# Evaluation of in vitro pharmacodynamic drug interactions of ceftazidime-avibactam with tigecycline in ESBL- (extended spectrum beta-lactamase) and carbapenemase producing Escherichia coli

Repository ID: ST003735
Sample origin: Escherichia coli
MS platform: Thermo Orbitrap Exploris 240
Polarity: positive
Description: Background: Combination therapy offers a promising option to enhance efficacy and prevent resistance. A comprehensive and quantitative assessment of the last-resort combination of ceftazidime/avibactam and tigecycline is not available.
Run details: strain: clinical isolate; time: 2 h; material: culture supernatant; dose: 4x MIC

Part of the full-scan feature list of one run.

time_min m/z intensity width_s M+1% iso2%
3.24 104.0527 1.4e6 10 - -
3.24 487.3122 1.2e6 21 - -
3.25 587.3276 8.3e5 14 - -
3.25 263.1514 6.2e5 10 - -
3.30 227.1752 1.1e6 18 - -
3.30 313.1543 1.0e6 11 19 -
3.30 619.3437 1.0e6 17 37 -
3.32 641.4222 8.6e5 35 - -
3.33 556.3697 3.0e6 15 34 -
3.33 350.1740 2.0e6 123 - -
3.33 305.1490 1.6e6 15 - -
3.33 249.0902 1.4e6 16 20 -
3.35 229.1590 3.1e6 5 - -
3.35 229.1638 1.4e6 12 - -
3.35 590.3544 6.2e5 19 - -
3.36 346.2333 2.0e6 24 18 -
3.36 185.1283 1.3e6 18 - -
3.36 233.1492 7.1e5 65 - -
3.36 479.2525 6.9e5 12 - -
3.38 459.2597 3.8e6 47 - -
3.38 643.4379 3.5e6 18 40 10
3.38 578.3543 1.8e6 44 - -
3.38 417.2162 1.1e6 15 - -
3.38 655.4380 7.4e5 16 39 -
3.39 413.2755 3.2e6 23 27 -
3.39 298.1296 1.2e6 13 - -
3.39 586.2863 1.1e6 28 47 -
3.39 293.6470 1.0e6 19 - -
3.39 584.3214 1.0e6 11 36 -
3.41 104.1101 1.0e6 6 - -
3.44 87.0996 8.2e5 11 - -
3.44 360.1630 6.6e5 15 - -
3.48 213.1596 3.5e6 36 - -
3.48 359.1597 3.5e6 16 - -
3.48 633.3121 2.9e6 16 37 -
3.48 87.0995 1.0e6 4 - -
3.48 594.3848 6.3e5 10 - -
3.50 70.0649 3.5e6 6 - -
3.50 105.1038 8.1e5 19 - -
3.50 316.2102 7.5e5 11 - -
